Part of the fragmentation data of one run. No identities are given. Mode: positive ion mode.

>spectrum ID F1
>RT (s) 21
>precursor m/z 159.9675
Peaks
97.971:100
100.943:79
131.969:42
141.958:52
145.018:91
150.995:64
END

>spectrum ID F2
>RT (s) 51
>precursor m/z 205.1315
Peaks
97.992:14
98.976:19
118.919:10
118.940:13
131.972:12
143.993:13
153.014:18
160.075:100
161.078:23
162.987:17
169.979:12
181.948:13
183.980:12
194.118:19
END

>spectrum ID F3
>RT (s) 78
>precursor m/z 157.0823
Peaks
96.091:9
113.962:7
125.004:13
125.964:6
128.945:7
136.050:10
141.114:22
152.997:8
157.082:100
END

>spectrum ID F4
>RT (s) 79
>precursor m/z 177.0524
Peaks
91.053:7
93.064:11
112.082:8
118.033:8
124.007:11
125.984:7
142.950:6
143.000:8
145.029:22
146.037:5
146.964:8
147.045:10
148.957:13
150.013:10
150.064:10
151.931:5
157.995:6
165.019:7
169.999:5
172.026:7
177.052:100
END

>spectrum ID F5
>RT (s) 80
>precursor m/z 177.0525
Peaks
105.032:5
117.032:14
119.021:3
124.997:5
126.041:5
128.021:6
130.086:6
132.000:3
136.123:6
136.949:4
145.027:44
149.055:11
150.011:4
150.055:3
158.008:2
158.991:5
163.027:5
173.984:7
174.961:8
174.987:6
177.054:100
END

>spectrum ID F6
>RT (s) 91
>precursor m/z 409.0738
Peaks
98.975:11
145.030:24
146.031:29
160.950:11
161.962:13
174.965:7
175.005:11
177.054:40
178.056:10
199.037:22
215.019:10
233.031:40
239.000:9
251.976:11
254.993:9
279.003:20
283.134:15
345.039:7
358.776:11
367.993:13
386.994:10
391.039:7
394.035:11
409.078:100
END

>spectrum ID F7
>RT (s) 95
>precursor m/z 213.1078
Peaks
162.006:15
167.010:6
195.093:4
208.972:4
213.107:100
END

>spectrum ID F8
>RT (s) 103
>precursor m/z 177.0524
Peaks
144.998:4
145.025:55
146.030:10
149.051:8
177.053:100
END

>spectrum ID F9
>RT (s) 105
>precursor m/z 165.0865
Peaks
105.027:8
109.096:11
118.942:7
122.056:12
125.983:6
127.014:9
129.099:7
141.012:9
141.967:10
145.013:7
145.035:12
148.978:11
149.078:5
155.108:9
165.086:100
END

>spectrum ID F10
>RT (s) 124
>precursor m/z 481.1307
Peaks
151.010:10
151.039:31
191.031:11
193.046:12
195.027:11
213.060:10
219.023:29
235.058:11
249.038:15
297.060:42
309.164:11
313.053:12
313.074:11
315.066:16
325.048:14
343.083:24
344.081:19
361.077:23
362.092:18
371.102:11
385.092:15
397.024:17
397.111:12
398.038:12
402.490:11
413.004:11
416.955:12
427.062:10
427.104:13
445.113:54
446.107:23
463.121:100
463.175:14
464.129:36
466.162:11
481.129:21
END

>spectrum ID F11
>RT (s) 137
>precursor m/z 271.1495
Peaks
144.007:6
177.080:6
220.918:4
254.168:9
271.149:100
END

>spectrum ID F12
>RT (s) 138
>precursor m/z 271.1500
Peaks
77.035:2
105.029:2
113.062:2
145.039:2
161.035:1
167.017:2
176.089:1
176.971:2
179.004:1
201.934:1
203.973:1
205.082:2
206.085:1
208.958:1
214.993:1
232.036:2
247.072:2
247.107:2
251.067:2
253.053:2
258.155:2
262.047:1
269.136:2
271.149:100
END

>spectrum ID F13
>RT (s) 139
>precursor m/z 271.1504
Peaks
105.026:1
111.088:2
116.001:2
117.028:1
158.962:2
164.040:1
165.048:1
169.017:1
177.043:2
178.025:1
188.065:1
221.088:2
228.028:1
230.989:1
237.154:2
247.031:2
247.093:2
255.186:1
261.999:1
267.903:1
268.054:2
269.150:1
271.150:100
END

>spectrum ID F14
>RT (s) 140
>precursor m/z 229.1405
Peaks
127.045:8
128.953:9
145.930:8
178.039:10
181.955:8
204.966:7
205.012:5
207.946:8
227.121:9
229.138:100
END

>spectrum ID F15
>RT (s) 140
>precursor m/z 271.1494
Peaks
141.973:2
145.024:4
149.059:4
163.037:3
195.022:3
203.017:2
215.024:3
215.879:1
216.270:2
218.941:3
226.043:2
230.987:3
235.011:2
236.027:3
247.083:3
254.952:2
269.235:2
271.149:100
END

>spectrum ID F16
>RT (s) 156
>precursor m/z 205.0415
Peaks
93.069:4
105.069:13
107.083:4
113.096:3
123.079:4
128.948:3
131.002:3
132.956:5
135.114:4
140.040:4
142.982:2
158.051:3
158.997:11
159.998:3
161.016:4
162.042:3
164.979:3
169.039:2
171.048:30
173.007:4
173.045:4
177.009:6
178.013:3
180.054:4
182.056:4
183.046:8
186.798:2
187.003:3
191.026:8
192.051:19
194.001:5
197.044:2
202.028:2
202.981:5
203.016:4
205.042:100
END

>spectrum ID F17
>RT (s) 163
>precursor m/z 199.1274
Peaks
105.034:8
127.113:7
128.947:4
130.963:9
149.052:9
157.975:6
158.997:12
169.128:9
173.017:8
175.972:10
177.971:14
181.054:6
181.140:13
183.043:8
184.121:9
189.032:11
191.013:6
194.168:10
199.127:100
END

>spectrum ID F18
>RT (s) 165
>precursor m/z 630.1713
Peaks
85.026:10
129.053:13
147.062:16
153.016:23
154.017:10
177.052:47
195.019:8
203.015:7
210.018:7
252.049:7
263.049:10
301.067:9
303.084:100
304.090:20
305.092:9
331.062:7
331.096:21
332.086:7
341.035:6
359.039:8
377.055:21
378.054:9
395.065:17
396.070:8
401.042:10
401.080:10
432.126:8
449.139:18
465.127:18
466.141:8
476.112:76
477.119:11
483.114:12
503.077:8
521.082:8
630.172:88
END

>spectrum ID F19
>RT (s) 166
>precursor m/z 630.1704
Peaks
85.028:7
129.055:8
151.071:5
153.017:38
177.054:11
195.028:5
215.000:11
243.014:7
251.025:5
269.026:5
303.086:100
304.087:10
308.003:5
316.064:5
325.073:6
326.074:7
331.104:11
341.031:6
359.037:13
377.053:22
378.060:5
395.064:13
401.079:9
449.143:22
450.153:5
465.142:7
476.057:6
476.112:58
477.111:7
479.129:5
483.119:12
503.083:6
521.094:5
522.090:5
611.189:8
630.170:75
END

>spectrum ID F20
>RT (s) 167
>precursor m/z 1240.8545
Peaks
153.015:7
177.053:6
219.021:4
303.085:65
304.090:10
331.098:4
341.019:3
377.051:3
449.140:7
465.136:3
476.115:9
503.081:5
609.197:3
611.197:26
612.202:7
630.672:3
631.137:4
633.179:100
634.182:32
635.185:6
667.148:6
685.168:7
935.263:5
935.772:4
END

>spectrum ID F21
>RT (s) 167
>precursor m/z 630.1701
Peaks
129.054:10
153.017:27
171.019:7
177.026:8
177.046:11
195.026:16
196.032:7
209.113:8
214.997:7
217.010:7
227.030:7
251.021:8
263.021:10
301.067:10
303.085:100
304.089:15
326.015:14
326.107:7
331.094:12
359.043:23
377.054:34
393.059:7
395.065:17
396.066:16
419.065:15
449.083:10
449.142:37
449.200:7
465.132:23
476.115:60
476.534:10
477.121:18
503.080:12
505.137:9
588.148:8
630.172:76
END

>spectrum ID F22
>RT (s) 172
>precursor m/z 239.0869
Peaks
109.066:5
145.035:14
147.048:5
163.037:5
165.083:6
169.998:7
171.124:11
176.107:4
177.052:19
179.062:6
193.042:5
194.095:8
194.935:5
197.002:5
197.020:9
199.991:5
205.139:8
226.039:8
239.087:100
END

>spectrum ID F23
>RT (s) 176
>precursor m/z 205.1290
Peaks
146.957:10
159.967:6
176.071:8
178.122:13
191.072:9
205.128:100
END

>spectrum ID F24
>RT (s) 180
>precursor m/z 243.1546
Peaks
119.987:16
199.991:7
213.143:6
243.155:100
END

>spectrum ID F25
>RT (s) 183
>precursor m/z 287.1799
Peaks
105.034:10
160.988:8
225.005:9
245.062:10
250.074:16
270.062:11
281.058:12
282.996:10
287.182:100
END

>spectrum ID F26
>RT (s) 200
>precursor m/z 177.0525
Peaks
116.987:19
117.033:24
117.912:13
118.024:12
128.946:12
135.043:12
137.876:6
140.070:20
143.058:10
145.028:100
146.032:13
149.056:15
156.059:14
158.973:14
165.074:12
167.034:17
173.080:21
177.050:81
END

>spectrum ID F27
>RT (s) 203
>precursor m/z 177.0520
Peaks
76.929:22
115.073:16
116.985:32
117.941:24
119.048:32
122.019:34
132.965:13
134.037:32
134.989:24
139.003:13
140.058:35
141.960:17
145.025:100
146.030:27
146.077:44
149.061:27
150.005:17
163.056:28
168.018:24
170.960:23
171.027:23
171.989:22
END

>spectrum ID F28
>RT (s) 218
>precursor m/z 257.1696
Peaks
161.955:5
191.976:11
207.010:8
257.172:100
END

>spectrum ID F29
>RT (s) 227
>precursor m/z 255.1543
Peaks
95.063:4
145.019:7
149.087:5
154.014:3
159.103:5
177.052:7
181.126:4
185.128:4
187.014:6
194.956:5
197.144:10
204.989:7
219.119:5
220.084:4
221.114:5
237.193:3
239.146:5
240.995:5
245.898:9
248.996:3
250.096:13
255.156:100
END

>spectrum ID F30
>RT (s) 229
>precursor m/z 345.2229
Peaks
121.100:7
147.043:11
185.073:9
189.019:7
228.899:12
244.998:9
264.872:10
304.945:6
309.308:13
325.008:8
329.081:9
343.205:9
345.227:100
END

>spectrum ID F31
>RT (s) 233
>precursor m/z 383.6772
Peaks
158.020:9
169.025:6
177.059:8
177.094:7
195.043:9
205.025:8
216.030:12
227.055:7
232.939:7
233.948:9
254.034:7
266.086:7
278.111:10
287.042:5
293.066:6
298.138:6
304.129:9
322.145:4
326.101:6
336.136:4
340.052:8
344.411:9
348.160:13
358.880:7
368.667:22
374.669:36
375.169:11
375.864:9
382.151:9
383.677:100
END

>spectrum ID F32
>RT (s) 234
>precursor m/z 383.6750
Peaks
130.065:9
132.067:6
136.006:6
142.946:5
163.039:8
177.098:5
181.121:7
206.957:6
206.996:8
210.015:5
231.069:6
244.098:3
251.071:4
252.125:4
260.065:4
272.010:5
274.101:4
279.037:5
284.087:5
303.037:6
304.143:4
319.854:5
334.173:4
341.660:6
346.685:7
349.223:5
354.116:4
368.671:4
369.162:8
370.137:8
374.662:6
375.104:5
376.191:4
383.677:100
END

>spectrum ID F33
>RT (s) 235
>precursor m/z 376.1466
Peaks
130.062:15
158.924:3
168.997:5
170.060:2
177.058:5
184.832:3
212.167:2
220.968:4
228.061:4
233.052:3
233.088:3
250.095:2
261.111:4
261.140:3
262.101:3
264.915:3
269.109:3
274.094:3
275.049:2
276.099:5
280.024:3
284.894:4
314.067:2
315.086:2
317.096:4
325.128:3
328.096:2
330.110:3
340.989:2
341.116:3
348.138:4
353.134:3
362.150:5
371.122:2
374.159:5
376.146:100
END

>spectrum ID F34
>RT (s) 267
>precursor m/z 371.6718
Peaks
108.026:9
150.895:6
178.061:8
181.057:6
183.075:7
186.055:8
213.059:5
221.111:8
234.098:5
244.304:7
285.140:5
296.129:7
297.105:5
298.144:7
299.097:5
299.128:6
299.153:7
304.122:5
306.954:6
327.012:6
332.084:5
333.114:5
339.661:5
340.660:14
345.119:6
349.657:10
350.170:5
351.169:6
353.665:7
356.965:7
360.087:8
362.664:8
363.175:5
364.162:6
368.891:7
371.674:100
END

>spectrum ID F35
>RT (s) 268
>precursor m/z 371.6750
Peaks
119.051:2
165.045:2
177.055:2
181.009:3
183.085:2
210.134:3
219.069:2
233.100:2
244.117:2
247.104:2
279.121:2
282.032:3
284.150:2
285.139:2
290.134:4
311.957:2
312.147:2
315.086:2
327.034:2
328.147:4
329.674:2
336.663:2
341.154:4
343.076:14
344.085:2
349.661:16
349.985:2
350.167:2
350.663:3
351.653:2
352.302:2
353.668:3
358.109:5
362.660:4
370.047:2
371.673:100
END

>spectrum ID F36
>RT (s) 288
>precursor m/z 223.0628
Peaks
105.032:6
130.078:7
136.935:6
139.961:7
150.096:4
164.061:4
165.126:7
168.990:8
169.999:12
171.012:10
186.983:12
192.942:6
205.008:6
205.110:13
207.029:10
209.021:16
210.001:7
215.096:9
223.063:100
END

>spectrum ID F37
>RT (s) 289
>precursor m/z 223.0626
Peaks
121.103:7
133.089:6
134.965:6
142.980:5
154.014:9
157.004:6
158.993:7
159.976:8
164.118:13
168.034:6
172.033:6
177.984:5
178.054:13
178.936:6
181.102:10
183.071:6
184.005:6
185.970:10
186.963:5
190.094:9
190.998:8
193.112:7
195.070:6
195.121:6
200.040:6
203.144:9
207.036:11
215.017:4
216.128:12
218.958:5
218.986:6
223.062:100
END

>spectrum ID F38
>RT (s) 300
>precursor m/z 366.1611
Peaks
93.068:9
97.022:7
109.065:6
119.083:11
134.032:7
161.007:6
163.146:8
177.052:8
216.977:10
218.034:6
218.994:7
223.081:6
228.054:7
235.061:9
235.093:7
248.094:11
249.110:9
259.212:12
271.081:6
275.111:9
277.223:8
284.118:13
291.195:6
305.129:14
308.945:14
310.983:9
311.031:8
311.081:8
333.414:12
335.994:7
339.068:17
348.204:8
357.154:100
357.657:22
357.910:14
358.157:16
END

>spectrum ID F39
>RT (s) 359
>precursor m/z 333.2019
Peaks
80.948:7
137.062:6
177.021:9
234.021:9
293.940:8
298.990:6
305.984:10
308.215:8
312.982:5
318.224:8
321.189:3
324.029:9
331.217:12
333.203:100
END

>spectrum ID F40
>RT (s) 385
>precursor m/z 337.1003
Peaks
115.941:55
147.961:58
149.003:76
154.942:91
178.993:58
193.931:94
204.001:97
207.046:70
215.066:88
240.891:61
251.128:61
254.944:70
266.995:70
270.139:67
270.962:58
295.987:91
297.972:100
301.011:76
301.921:55
303.058:70
303.168:58
310.056:82
316.935:97
321.151:73
331.960:64
333.082:58
335.229:67
END

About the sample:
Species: Citrus sinensis
Instrument: maXis 4G
Sample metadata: material: leaf; extract: ethanol (100%)
Study: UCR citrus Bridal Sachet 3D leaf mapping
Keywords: citrus, orange, HLB, greening, leaf
